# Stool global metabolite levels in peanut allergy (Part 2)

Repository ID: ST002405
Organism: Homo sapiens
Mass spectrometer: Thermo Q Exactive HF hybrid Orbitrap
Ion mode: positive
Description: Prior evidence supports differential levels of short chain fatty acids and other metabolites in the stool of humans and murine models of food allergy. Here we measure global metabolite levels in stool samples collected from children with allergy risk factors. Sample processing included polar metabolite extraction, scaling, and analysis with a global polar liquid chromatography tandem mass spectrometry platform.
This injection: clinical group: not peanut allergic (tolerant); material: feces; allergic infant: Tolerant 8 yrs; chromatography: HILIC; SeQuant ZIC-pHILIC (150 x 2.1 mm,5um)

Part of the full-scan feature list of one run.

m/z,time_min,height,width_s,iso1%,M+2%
298.1775,6.35,1.5e5,27,-,-
129.0663,6.35,1.5e5,21,-,-
408.2312,6.35,1.4e5,20,-,-
117.0551,6.35,1.3e5,19,-,-
297.1458,6.35,1.3e5,36,-,-
180.1022,6.37,6.4e5,27,-,-
228.0981,6.37,6.3e5,18,-,-
223.1076,6.37,5.1e5,19,17,-
229.0976,6.37,5.0e5,20,-,-
290.1721,6.37,3.7e5,67,-,-
225.1229,6.37,3.4e5,23,-,-
162.0586,6.37,2.7e5,8,-,-
373.2790,6.37,2.6e5,43,-,-
285.1543,6.37,2.3e5,27,-,-
213.0991,6.37,2.3e5,55,-,-
184.0972,6.37,2.2e5,29,-,-
190.0713,6.37,2.1e5,20,-,-
285.1569,6.37,2.1e5,29,-,-
282.1411,6.37,2.0e5,24,-,-
247.1119,6.37,1.5e5,24,-,-
361.2060,6.37,1.2e5,20,-,-
74.0972,6.37,1.2e5,72,-,-
200.0920,6.40,6.4e5,36,-,-
209.1025,6.40,4.4e5,27,-,-
231.0839,6.40,3.7e5,14,-,-
225.1238,6.40,3.6e5,19,-,-
226.1080,6.40,3.3e5,13,-,-
180.0883,6.40,3.3e5,18,-,-
199.0828,6.40,2.8e5,30,-,-
229.0396,6.40,2.0e5,15,-,-
374.2303,6.40,1.9e5,25,-,-
268.1281,6.40,1.8e5,22,-,-
267.1239,6.40,1.8e5,24,-,-
158.1178,6.40,1.7e5,16,-,-
259.1300,6.40,1.6e5,37,-,-
171.1180,6.40,1.6e5,15,-,-
178.0865,6.40,1.5e5,21,-,-
325.0800,6.40,1.5e5,19,-,-
285.1318,6.40,1.4e5,11,-,-
246.0967,6.40,1.4e5,36,-,-
247.1492,6.40,1.4e5,14,-,-
265.1228,6.40,1.4e5,23,-,-
258.1437,6.40,1.4e5,25,-,-
172.0607,6.42,5.9e5,18,-,-
125.0713,6.42,4.0e5,16,-,-
269.1121,6.42,3.7e5,23,-,-
214.1078,6.42,3.1e5,22,-,-
253.1184,6.42,2.9e5,23,-,-
384.1489,6.42,2.5e5,21,-,-
260.0906,6.42,2.4e5,25,-,-
220.1781,6.42,2.3e5,8,-,-
245.0964,6.42,2.0e5,20,-,-
347.1943,6.42,1.9e5,28,-,-
259.1276,6.42,1.9e5,28,-,-
181.1074,6.42,1.8e5,13,-,-
206.0848,6.42,1.8e5,21,-,-
302.1613,6.42,1.8e5,13,-,-
245.0944,6.42,1.8e5,21,-,-
216.1427,6.42,1.7e5,11,-,-
124.0399,6.42,1.7e5,20,-,-
242.1489,6.42,1.5e5,20,-,-
247.1471,6.42,1.3e5,27,-,-
354.1754,6.42,1.2e5,19,-,-
126.0664,6.42,1.2e5,11,-,-
208.1177,6.42,1.2e5,24,-,-
175.0797,6.42,1.1e5,13,-,-
226.1286,6.44,5.4e5,22,-,-
282.1438,6.44,2.2e5,39,-,-
130.0866,6.44,2.1e5,16,-,-
211.1080,6.44,1.9e5,15,-,-
173.1288,6.44,1.8e5,30,-,-
214.0907,6.44,1.7e5,55,-,-
285.1343,6.44,1.6e5,15,-,-
127.0507,6.44,1.2e5,28,-,-
254.1126,6.44,1.1e5,27,-,-
213.0873,6.47,3.6e5,26,-,-
229.0412,6.47,2.1e5,21,-,-
546.1929,6.47,1.6e5,11,42,-
243.1352,6.47,1.3e5,11,-,-
238.1179,6.47,1.1e5,24,-,-
261.0959,6.47,1.1e5,19,-,-
260.1116,6.47,1.1e5,25,-,-
142.0616,6.49,4.2e5,14,-,-
267.1212,6.49,1.6e5,22,-,-
188.1283,6.49,1.5e5,14,-,-
260.0929,6.51,2.6e5,21,-,-
229.1192,6.51,2.2e5,16,-,-
99.0447,6.51,1.9e5,24,-,-
265.1197,6.51,1.6e5,31,-,-
126.0556,6.51,1.4e5,13,-,-
112.0397,6.51,1.2e5,22,-,-
234.0976,6.51,1.2e5,14,-,-
245.1142,6.51,1.1e5,46,-,-
349.1619,6.53,4.0e5,33,21,-
131.0707,6.53,3.5e5,18,-,-
237.0856,6.53,3.4e5,17,-,-
302.1581,6.53,1.8e5,18,-,-
164.0710,6.53,1.6e5,15,-,-
290.1217,6.53,1.6e5,31,-,-
208.1187,6.53,1.3e5,22,-,-
